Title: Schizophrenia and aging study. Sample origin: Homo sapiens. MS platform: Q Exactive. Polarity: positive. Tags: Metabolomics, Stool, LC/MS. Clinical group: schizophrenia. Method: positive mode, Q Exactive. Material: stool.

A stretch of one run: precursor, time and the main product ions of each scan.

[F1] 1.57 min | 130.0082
60.0560 15
71.0606 5
71.9295 8
72.9373 14
77.9988 10
78.9971 8
84.0444 14
84.0808 4
85.0508 4
87.0040 100
88.0042 10
88.9525 9
89.9399 11
90.9477 8
96.0093 7
97.0074 30
107.9504 14
111.9685 4
113.9638 63
120.0237 7
125.9611 10

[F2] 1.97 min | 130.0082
60.0560 13
71.9295 6
72.9373 13
77.9989 13
78.9972 8
84.0444 17
84.0808 5
87.0040 100
88.0042 9
88.9526 8
89.9398 8
96.0092 9
97.0074 20
107.9505 10
113.9638 61
120.0238 8
125.9611 7

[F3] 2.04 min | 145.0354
62.9295 8
72.0810 5
84.9597 75
100.1120 100
101.1154 8
102.9703 13
103.9555 9
104.0086 5
118.9675 7
121.9662 44
122.0193 91
123.9646 12
128.0195 7
128.1436 4

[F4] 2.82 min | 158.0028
55.9348 29
72.0810 5
72.9373 10
78.9971 19
88.9684 8
90.9476 9
90.9765 16
97.0076 46
98.0964 5
106.9919 87
107.9504 10
113.9637 39
125.0026 100
125.9613 6
128.9508 43
131.9744 15
135.9456 18
146.9614 14
153.9557 5
158.0028 5

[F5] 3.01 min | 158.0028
55.9348 22
72.0810 8
72.9374 7
78.9972 15
88.9684 7
90.9476 6
90.9766 14
97.0076 36
106.9920 83
107.9505 7
113.9637 28
125.0026 100
125.9612 5
128.9509 30
131.9744 9
135.9457 15
146.9615 12
153.9561 6

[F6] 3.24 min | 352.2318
61.9918 5
80.9479 16
90.9765 23
158.9637 7
181.0840 10
186.8717 7
211.7565 6
217.0814 26
249.1936 33
261.3282 6
292.1989 77
293.2030 11
348.8192 6
352.2316 100

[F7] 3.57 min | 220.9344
58.0656 5
90.9766 100
111.0806 5
139.9637 6
174.9850 5
178.1223 4

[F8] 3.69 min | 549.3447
50.0714 4
59.9361 5
61.0631 5
64.9777 9
71.8824 5
110.9413 5
282.1832 7
288.0937 5
299.1751 48
300.1830 100
301.1861 16
333.8582 7
409.2483 7
478.5148 6

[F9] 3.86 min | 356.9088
86.8626 5
90.9766 100
105.9605 5
123.0806 6
220.9344 73
221.0551 15
288.1546 9
288.9215 35
291.0812 5

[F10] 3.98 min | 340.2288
58.0145 4
90.9766 36
91.8879 6
228.9235 5
230.1538 12
231.8289 5
249.1120 7
340.2270 100

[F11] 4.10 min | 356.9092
90.9766 100
91.8880 7
217.7651 5
220.9345 62
288.9217 14
314.7634 4
330.8765 5

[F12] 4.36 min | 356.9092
90.9766 100
107.0858 4
123.0805 4
125.1538 5
135.1169 5
220.9345 64
267.1995 4
288.9218 30
293.1171 5
